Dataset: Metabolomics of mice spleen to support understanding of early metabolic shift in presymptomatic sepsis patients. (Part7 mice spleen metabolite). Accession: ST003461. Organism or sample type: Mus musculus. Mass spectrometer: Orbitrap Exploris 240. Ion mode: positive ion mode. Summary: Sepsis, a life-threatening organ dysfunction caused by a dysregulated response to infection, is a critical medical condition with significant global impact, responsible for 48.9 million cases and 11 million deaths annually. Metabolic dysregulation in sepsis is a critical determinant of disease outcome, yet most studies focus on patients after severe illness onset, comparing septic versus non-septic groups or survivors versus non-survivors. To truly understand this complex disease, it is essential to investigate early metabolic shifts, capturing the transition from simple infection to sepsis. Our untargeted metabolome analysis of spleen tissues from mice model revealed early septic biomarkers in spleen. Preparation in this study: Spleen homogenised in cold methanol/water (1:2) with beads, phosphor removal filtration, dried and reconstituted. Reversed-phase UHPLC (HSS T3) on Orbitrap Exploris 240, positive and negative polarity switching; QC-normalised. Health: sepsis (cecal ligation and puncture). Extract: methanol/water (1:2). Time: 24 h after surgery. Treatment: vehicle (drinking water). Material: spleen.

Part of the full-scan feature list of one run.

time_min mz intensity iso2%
6.90 364.223 6.5e5 -
6.90 488.971 4.1e5 -
6.90 686.884 3.7e5 -
6.91 547.266 3.0e6 -
6.91 564.282 1.8e6 -
6.91 274.137 1.3e6 -
6.91 331.163 1.3e6 -
6.91 389.218 5.5e5 -
6.91 740.452 5.1e5 -
6.91 411.200 5.1e5 -
6.91 332.217 5.1e5 -
6.91 727.382 4.7e5 -
6.91 492.316 3.5e5 -
6.92 608.681 2.6e6 -
6.92 283.142 1.7e6 -
6.92 553.360 1.3e6 -
6.92 589.290 1.2e6 -
6.92 696.438 6.3e5 -
6.92 557.333 6.3e5 -
6.92 348.723 5.2e5 -
6.92 357.236 5.0e5 -
6.92 548.661 3.9e5 -
6.92 335.137 3.8e5 -
6.92 413.098 3.4e5 -
6.93 72.081 1.6e6 -
6.93 865.835 1.1e6 -
6.93 848.229 1.1e6 -
6.93 848.429 1.1e6 -
6.93 848.028 1.1e6 -
6.93 588.433 1.0e6 -
6.93 865.635 1.0e6 -
6.93 825.023 8.8e5 -
6.93 865.433 8.3e5 -
6.93 348.195 7.2e5 -
6.93 825.624 6.5e5 -
6.93 731.724 6.3e5 -
6.93 866.035 5.9e5 -
6.93 848.631 5.8e5 -
6.93 721.530 5.3e5 -
6.93 721.362 4.5e5 -
